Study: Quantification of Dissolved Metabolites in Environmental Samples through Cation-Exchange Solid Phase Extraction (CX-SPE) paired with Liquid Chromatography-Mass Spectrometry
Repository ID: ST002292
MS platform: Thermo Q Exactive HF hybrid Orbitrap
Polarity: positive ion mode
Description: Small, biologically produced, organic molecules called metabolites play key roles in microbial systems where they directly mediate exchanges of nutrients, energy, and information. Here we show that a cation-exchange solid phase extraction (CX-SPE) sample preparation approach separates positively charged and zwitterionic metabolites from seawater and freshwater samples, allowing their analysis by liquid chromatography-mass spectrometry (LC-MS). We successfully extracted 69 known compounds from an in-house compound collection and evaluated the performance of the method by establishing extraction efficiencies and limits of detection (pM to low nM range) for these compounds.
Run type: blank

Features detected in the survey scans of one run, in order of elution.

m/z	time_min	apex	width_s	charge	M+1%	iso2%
97.102	0.04	1.1e5	6	-	-	-
186.022	0.04	9.1e4	6	-	-	-
111.117	0.04	8.9e4	6	-	-	-
159.026	0.04	7.3e4	5	-	-	-
85.102	0.04	5.4e4	6	-	-	-
184.006	0.04	3.8e4	6	-	-	-
109.101	0.06	1.2e5	6	-	-	-
170.096	0.06	4.0e4	6	-	-	-
217.097	0.06	3.7e4	6	-	-	-
165.091	0.06	2.5e4	6	-	-	-
226.053	0.07	1.2e5	4	-	-	-
213.077	0.09	1.2e5	7	-	-	-
239.237	0.09	5.2e4	5	-	-	-
184.043	0.09	4.0e4	6	-	-	-
70.041	0.10	1.1e5	6	-	-	-
383.134	0.14	9.6e4	7	-	-	-
284.197	0.14	9.1e4	17	-	-	-
397.398	0.14	5.4e4	5	-	-	-
256.133	0.14	4.6e4	7	-	-	-
533.350	0.15	6.2e4	8	-	-	-
394.189	0.15	5.2e4	12	-	-	-
252.138	0.15	5.1e4	18	-	-	-
179.035	0.15	4.3e4	11	-	-	-
226.108	0.15	2.3e4	8	-	-	-
398.125	0.17	7.9e4	13	-	-	-
75.995	0.17	4.6e4	22	-	-	-
316.175	0.17	4.4e4	62	-	-	-
352.260	0.17	2.9e4	16	-	-	-
286.176	0.17	2.0e4	7	-	-	-
297.192	0.18	2.6e4	20	-	-	-
373.995	0.18	2.2e4	6	-	-	-
245.079	0.18	2.2e4	11	-	-	-
336.326	0.20	5.0e4	29	-	-	-
323.057	0.20	4.5e4	82	-	-	-
94.025	0.20	3.9e4	20	-	-	-
532.439	0.20	1.9e4	11	-	-	-
355.103	0.22	5.7e4	81	-	-	-
364.212	0.22	2.8e4	35	-	-	-
111.081	0.22	2.4e4	11	-	-	-
91.042	0.22	2.3e4	11	-	-	-
141.066	0.22	1.8e4	20	-	-	-
124.112	0.22	1.6e4	6	-	-	-
136.994	0.23	2.3e4	9	-	-	-
127.075	0.23	1.7e4	10	-	-	-
394.234	0.27	5.8e4	55	-	-	-
252.025	0.27	3.1e4	23	-	-	-
300.195	0.27	2.8e4	22	-	-	-
315.301	0.27	2.8e4	8	-	-	-
108.081	0.29	5.0e4	25	-	-	-
136.112	0.29	2.3e4	37	-	-	-
80.948	0.30	6.3e4	73	-	-	-
90.011	0.30	4.4e4	28	-	-	-
78.956	0.30	3.3e4	60	-	-	-
166.975	0.32	9.8e4	81	-	-	-
144.927	0.32	5.2e4	34	-	-	-
179.118	0.32	3.0e4	85	-	-	-
61.061	0.32	2.5e4	16	-	-	-
226.211	0.32	2.1e4	10	-	-	-
390.238	0.32	2.1e4	8	-	-	-
256.059	0.33	7.9e4	88	-	-	-
91.051	0.33	5.8e4	46	-	-	-
82.945	0.33	2.4e4	24	-	-	-
96.058	0.33	2.0e4	16	-	-	-
151.012	0.33	1.7e4	15	-	-	-
319.055	0.35	2.5e4	19	-	-	-
709.515	0.35	2.2e4	7	-	-	-
210.185	0.35	2.0e4	14	-	-	-
101.060	0.35	1.9e4	21	-	-	-
251.223	0.35	1.8e4	6	-	-	-
294.952	0.37	5.2e4	90	-	-	-
252.049	0.37	2.5e4	29	-	-	-
170.118	0.37	2.3e4	40	-	-	-
198.185	0.37	2.2e4	20	-	-	-
366.211	0.37	2.2e4	15	-	-	-
357.967	0.37	2.1e4	14	-	-	-
280.170	0.38	2.1e4	22	-	-	-
536.165	0.40	2.3e4	27	-	-	-
123.117	0.40	2.3e4	8	-	-	-
227.437	0.40	2.0e4	7	-	-	-
112.062	0.41	6.7e4	11	-	-	-
148.112	0.41	4.7e4	34	-	-	-
134.097	0.41	4.6e4	29	-	-	-
144.081	0.41	3.9e4	44	-	-	-
130.065	0.41	3.2e4	36	-	-	-
120.056	0.41	3.2e4	19	-	-	-
140.143	0.41	2.7e4	36	-	-	-
67.030	0.41	2.7e4	7	-	-	-
213.160	0.41	2.6e4	29	-	-	-
175.098	0.41	2.5e4	23	-	-	-
150.128	0.41	2.4e4	52	-	-	-
119.090	0.41	2.1e4	18	-	-	-
207.124	0.41	2.1e4	7	-	-	-
164.107	0.41	2.1e4	14	-	-	-
161.096	0.41	2.0e4	11	-	-	-
124.112	0.41	2.0e4	16	-	-	-
433.255	0.41	1.8e4	8	-	-	-
126.077	0.43	3.0e4	4	-	-	-
475.297	0.43	2.1e4	6	-	-	-
100.040	0.43	2.0e4	23	-	-	-
105.045	0.45	1.2e5	4	-	-	-
107.071	0.45	3.0e4	9	-	-	-
73.065	0.46	3.6e4	43	-	-	-
158.081	0.46	1.9e4	14	-	-	-
105.070	0.46	1.7e4	8	-	-	-
186.222	0.48	3.9e4	25	-	-	-
179.064	0.48	3.1e4	65	-	-	-
106.065	0.48	2.4e4	14	-	-	-
207.018	0.49	5.8e4	423	-	-	-
101.079	0.49	3.3e4	59	-	-	-
136.076	0.49	3.0e4	73	-	-	-
372.961	0.49	2.5e4	10	-	-	-
149.117	0.49	2.5e4	27	-	-	-
407.050	0.51	2.9e4	55	-	-	-
314.018	0.51	2.6e4	74	-	-	-
234.185	0.51	2.0e4	11	-	-	-
198.149	0.51	2.0e4	9	-	-	-
401.349	0.51	2.0e4	8	-	-	-
131.082	0.51	1.7e4	6	-	-	-
164.118	0.51	1.6e4	8	-	-	-
126.078	0.53	3.5e4	55	-	-	-
298.176	0.53	3.0e4	84	-	-	-
217.089	0.53	2.1e4	12	-	-	-
220.169	0.53	2.0e4	16	-	-	-
219.047	0.53	2.0e4	11	-	-	-
299.160	0.53	1.7e4	6	-	-	-
77.039	0.53	1.4e4	9	-	-	-
150.113	0.55	1.9e4	34	-	-	-
110.080	0.55	1.9e4	10	-	-	-
335.978	0.55	1.8e4	10	-	-	-
226.211	0.55	1.8e4	19	-	-	-
492.324	0.56	5.8e4	411	1	29	-
467.147	0.56	3.8e4	77	-	-	-
227.183	0.56	1.8e4	7	-	-	-
111.081	0.56	1.6e4	9	-	-	-
166.086	0.58	2.4e4	42	-	-	-
82.066	0.58	2.2e4	15	-	-	-
329.171	0.58	2.0e4	18	-	-	-
286.184	0.58	2.0e4	12	-	-	-
67.030	0.58	1.9e4	5	-	-	-
217.107	0.58	1.8e4	10	-	-	-
88.022	0.59	1.7e4	11	-	-	-
399.972	0.63	3.2e4	84	-	-	-
163.075	0.63	2.6e4	58	-	-	-
317.171	0.63	2.0e4	52	-	-	-
227.419	0.63	1.9e4	5	-	-	-
532.439	0.63	1.8e4	19	-	-	-
275.277	0.64	3.7e4	22	-	-	-
208.170	0.64	2.5e4	14	-	-	-
113.060	0.64	2.1e4	16	-	-	-
134.071	0.66	2.3e4	82	-	-	-
403.234	0.67	2.0e4	18	-	-	-
61.061	0.67	1.8e4	13	-	-	-
108.056	0.67	1.4e4	6	-	-	-
294.032	0.69	4.3e4	106	-	-	-
149.014	0.69	3.6e4	88	-	-	-
126.086	0.69	2.9e4	85	-	-	-
124.040	0.69	2.8e4	77	-	-	-
210.185	0.69	2.1e4	32	-	-	-
167.118	0.69	1.9e4	15	-	-	-
154.086	0.69	1.9e4	47	-	-	-
236.081	0.70	3.0e4	92	-	-	-
121.076	0.70	2.1e4	43	-	-	-
128.071	0.70	2.0e4	40	-	-	-
401.349	0.70	1.9e4	6	-	-	-
261.160	0.70	1.9e4	23	-	-	-
105.045	0.72	1.2e5	10	-	-	-
412.390	0.72	3.8e4	88	-	-	-
382.201	0.72	2.4e4	18	-	-	-
252.025	0.72	2.2e4	38	-	-	-
156.102	0.72	2.1e4	32	-	-	-
292.036	0.73	9.6e4	102	-	-	-
438.179	0.73	3.3e4	119	-	-	-
120.081	0.73	3.1e4	95	-	-	-
613.246	0.73	2.9e4	50	-	-	-
506.040	0.73	2.5e4	19	-	-	-
410.183	0.73	2.2e4	18	-	-	-
217.107	0.73	1.8e4	23	-	-	-
334.234	0.73	1.6e4	9	-	-	-
282.030	0.75	7.6e4	83	-	-	-
212.900	0.75	2.8e4	43	-	-	-
280.170	0.75	2.5e4	14	-	-	-
164.107	0.75	2.2e4	26	-	-	-
452.321	0.75	1.7e4	22	-	-	-
271.165	0.77	1.6e4	8	-	-	-
147.055	0.77	1.5e4	10	-	-	-
150.091	0.78	2.2e4	40	-	-	-
382.222	0.78	2.0e4	24	-	-	-
251.223	0.78	2.0e4	12	-	-	-
127.050	0.78	1.8e4	15	-	-	-
95.050	0.78	1.7e4	9	-	-	-
540.535	0.80	2.5e4	39	-	-	-
299.160	0.80	2.4e4	31	-	-	-
94.053	0.80	2.0e4	14	-	-	-
180.109	0.80	1.9e4	21	-	-	-
181.109	0.80	1.6e4	7	-	-	-
329.280	0.81	3.8e4	88	-	-	-
251.055	0.81	2.9e4	46	-	-	-
152.118	0.81	2.4e4	49	-	-	-
422.203	0.81	2.3e4	33	-	-	-
227.183	0.81	2.2e4	8	-	-	-
207.124	0.81	2.1e4	61	-	-	-
209.129	0.81	2.1e4	23	-	-	-
245.113	0.81	2.0e4	8	-	-	-
313.143	0.81	1.9e4	6	-	-	-
322.165	0.81	1.8e4	8	-	-	-
493.327	0.81	1.8e4	11	-	-	-
182.118	0.81	1.8e4	9	-	-	-
503.124	0.83	6.1e4	68	-	-	-
302.223	0.83	3.0e4	91	-	-	-
300.195	0.83	2.5e4	26	-	-	-
319.055	0.83	2.2e4	47	-	-	-
163.123	0.83	2.0e4	26	-	-	-
364.212	0.83	2.0e4	20	-	-	-
474.145	0.83	2.0e4	15	-	-	-
416.373	0.83	1.8e4	8	-	-	-
151.033	0.83	1.8e4	5	-	-	-
656.253	0.85	4.8e4	82	-	-	-
131.163	0.85	2.9e4	90	-	-	-
141.066	0.85	2.4e4	26	-	-	-
209.013	0.85	2.1e4	18	-	-	-
406.057	0.85	2.0e4	19	-	-	-
430.282	0.85	2.0e4	6	-	-	-
383.400	0.85	2.0e4	17	-	-	-
372.961	0.86	2.6e4	58	-	-	-
137.071	0.86	2.5e4	51	-	-	-
663.453	0.86	2.3e4	11	-	-	-
352.260	0.86	1.5e4	12	-	-	-
357.967	0.88	2.6e4	50	-	-	-
208.170	0.88	2.3e4	11	-	-	-
246.134	0.88	2.1e4	31	-	-	-
137.082	0.88	2.0e4	26	-	-	-
132.056	0.88	1.8e4	16	-	-	-
124.112	0.88	1.7e4	8	-	-	-
220.169	0.89	2.0e4	11	-	-	-
71.050	0.89	1.7e4	20	-	-	-
67.030	0.91	2.1e4	23	-	-	-
155.082	0.91	2.0e4	5	-	-	-
138.055	0.91	1.7e4	9	-	-	-
165.139	0.91	1.5e4	6	-	-	-
526.200	0.92	2.5e4	9	-	-	-
198.149	0.92	2.4e4	29	-	-	-
234.185	0.92	2.1e4	36	-	-	-
76.076	0.92	1.7e4	9	-	-	-
119.086	0.92	1.5e4	11	-	-	-
227.212	0.94	1.0e5	129	-	-	-
313.996	0.94	4.7e4	85	-	-	-
484.058	0.94	2.6e4	83	-	-	-
244.264	0.94	2.4e4	56	-	-	-
164.118	0.94	2.2e4	16	-	-	-
533.350	0.94	2.2e4	16	-	-	-
167.118	0.94	1.9e4	8	-	-	-
286.212	0.94	1.5e4	8	-	-	-
211.107	0.94	1.5e4	9	-	-	-
120.066	0.96	2.1e4	7	-	-	-
101.108	0.96	2.1e4	10	-	-	-
403.234	0.96	2.0e4	17	-	-	-
416.215	0.96	1.7e4	11	-	-	-
392.192	0.96	1.7e4	15	-	-	-
82.945	0.96	1.5e4	10	-	-	-
177.113	0.97	1.9e4	21	-	-	-
105.034	0.99	1.4e4	8	-	-	-
432.388	1.00	1.9e4	10	-	-	-
281.150	1.00	1.6e4	16	-	-	-
313.143	1.02	1.5e4	6	-	-	-
227.394	1.03	2.1e4	7	-	-	-
410.374	1.03	1.9e4	8	-	-	-
273.147	1.03	1.6e4	8	-	-	-
520.355	1.03	1.6e4	6	-	-	-
240.233	1.05	1.8e4	12	-	-	-
182.118	1.05	1.8e4	8	-	-	-
384.978	1.05	1.7e4	8	-	-	-
540.535	1.08	2.2e4	24	-	-	-
145.985	1.08	1.7e4	8	-	-	-
413.988	1.10	8.3e4	80	-	-	-
170.129	1.10	2.2e4	12	-	-	-
209.129	1.10	2.0e4	17	-	-	-
255.207	1.10	1.7e4	10	-	-	-
458.025	1.11	3.3e4	77	-	-	-
354.337	1.11	1.9e4	15	-	-	-
452.322	1.11	1.8e4	8	-	-	-
506.039	1.11	1.8e4	12	-	-	-
82.053	1.11	1.8e4	12	-	-	-
163.086	1.11	1.6e4	6	-	-	-
93.034	1.13	2.6e4	92	-	-	-
195.113	1.13	2.5e4	40	-	-	-
590.063	1.13	2.4e4	29	-	-	-
151.032	1.13	2.0e4	18	-	-	-
163.123	1.13	1.9e4	17	-	-	-
151.012	1.13	1.9e4	13	-	-	-
127.062	1.13	1.8e4	8	-	-	-
410.183	1.13	1.8e4	27	-	-	-
258.243	1.13	1.7e4	16	-	-	-
105.045	1.14	1.2e5	10	-	-	-
300.195	1.14	2.1e4	19	-	-	-
95.050	1.14	2.1e4	18	-	-	-
158.165	1.14	1.5e4	9	-	-	-
277.155	1.14	1.4e4	10	-	-	-
411.260	1.16	2.9e4	52	-	-	-
150.091	1.16	2.2e4	31	-	-	-
158.118	1.16	1.8e4	16	-	-	-
297.192	1.16	1.6e4	14	-	-	-
198.112	1.17	2.4e4	9	-	-	-
194.129	1.17	2.2e4	26	-	-	-
226.211	1.17	2.0e4	33	-	-	-
286.184	1.17	1.9e4	12	-	-	-
141.066	1.17	1.9e4	12	-	-	-
82.066	1.17	1.6e4	18	-	-	-
228.215	1.17	1.4e4	11	-	-	-
261.160	1.19	2.0e4	15	-	-	-
140.143	1.19	1.8e4	11	-	-	-
251.223	1.19	1.8e4	12	-	-	-
406.056	1.19	1.7e4	8	-	-	-
216.066	1.19	1.5e4	9	-	-	-
449.265	1.21	2.5e4	22	-	-	-
215.103	1.21	2.4e4	50	-	-	-
132.056	1.21	1.9e4	12	-	-	-
120.066	1.21	1.7e4	9	-	-	-
149.060	1.21	1.5e4	7	-	-	-
211.294	1.22	2.9e4	38	-	-	-
281.150	1.22	2.4e4	11	-	-	-
259.148	1.22	1.8e4	13	-	-	-
398.994	1.24	3.1e4	82	-	-	-
461.139	1.24	2.9e4	72	-	-	-
209.013	1.24	2.6e4	19	-	-	-
286.201	1.24	1.5e4	9	-	-	-
403.234	1.25	2.3e4	17	-	-	-
182.190	1.25	2.1e4	12	-	-	-
112.095	1.25	1.9e4	5	-	-	-
104.107	1.25	1.8e4	8	-	-	-
161.096	1.25	1.8e4	36	-	-	-
337.184	1.25	1.8e4	13	-	-	-
289.176	1.25	1.7e4	7	-	-	-
256.264	1.25	1.6e4	8	-	-	-
171.186	1.27	2.0e4	7	-	-	-
416.021	1.28	3.2e4	84	-	-	-
505.120	1.28	2.6e4	59	-	-	-
199.049	1.28	2.2e4	25	-	-	-
164.118	1.28	1.8e4	6	-	-	-
190.108	1.30	3.6e4	95	-	-	-
210.185	1.30	2.8e4	18	-	-	-
120.056	1.30	2.6e4	16	-	-	-
156.102	1.30	2.5e4	8	-	-	-
252.048	1.30	2.4e4	42	-	-	-
124.112	1.30	2.4e4	11	-	-	-
533.350	1.30	2.2e4	11	-	-	-
299.160	1.30	2.1e4	7	-	-	-
526.199	1.30	2.1e4	17	-	-	-
399.347	1.30	2.1e4	8	-	-	-
314.179	1.30	2.0e4	15	-	-	-
506.039	1.30	1.9e4	7	-	-	-
153.066	1.30	1.7e4	10	-	-	-
430.282	1.30	1.6e4	9	-	-	-
512.504	1.31	2.7e4	43	-	-	-
123.055	1.31	2.6e4	33	-	-	-
108.056	1.31	1.7e4	13	-	-	-
135.044	1.31	1.7e4	8	-	-	-
153.102	1.33	2.5e4	33	-	-	-
474.144	1.33	2.2e4	16	-	-	-
101.108	1.33	2.1e4	22	-	-	-
392.191	1.33	1.9e4	13	-	-	-
164.107	1.33	1.8e4	14	-	-	-
308.197	1.33	1.7e4	7	-	-	-
315.301	1.35	2.8e4	65	-	-	-
369.101	1.35	2.1e4	13	-	-	-
115.051	1.35	2.0e4	11	-	-	-
280.169	1.35	1.9e4	17	-	-	-
119.090	1.35	1.6e4	8	-	-	-
663.454	1.36	5.3e4	9	1	38	-
702.213	1.36	3.5e4	7	-	-	-
229.199	1.36	2.5e4	79	-	-	-
610.184	1.38	3.1e4	7	-	-	-
151.012	1.38	1.7e4	8	-	-	-
336.195	1.39	1.0e5	8	-	-	-
628.195	1.39	4.1e4	6	-	-	-
629.195	1.39	3.2e4	4	-	-	-
480.157	1.39	2.8e4	5	-	-	-
297.082	1.39	2.7e4	4	-	-	-
226.108	1.39	2.3e4	76	-	-	-
96.058	1.39	2.2e4	57	-	-	-
218.211	1.39	1.9e4	15	-	-	-
155.082	1.39	1.7e4	7	-	-	-
708.512	1.41	8.4e4	8	1	53	-
680.480	1.41	7.0e4	9	1	47	-
554.176	1.41	4.6e4	7	-	-	-
536.165	1.41	3.9e4	20	-	-	-
555.177	1.41	3.5e4	4	-	-	-
223.063	1.41	3.3e4	5	-	-	-
532.439	1.41	3.1e4	15	-	-	-
389.112	1.41	3.0e4	7	-	-	-
212.900	1.41	2.8e4	40	-	-	-
345.181	1.41	2.7e4	94	-	-	-
281.150	1.41	2.4e4	8	-	-	-
382.201	1.41	2.4e4	24	-	-	-
371.102	1.41	2.3e4	6	-	-	-
410.374	1.41	2.0e4	14	-	-	-
370.186	1.41	1.9e4	14	-	-	-
171.186	1.41	1.7e4	7	-	-	-
251.055	1.42	2.3e4	16	-	-	-
150.112	1.42	2.3e4	39	-	-	-
364.212	1.42	2.2e4	25	-	-	-
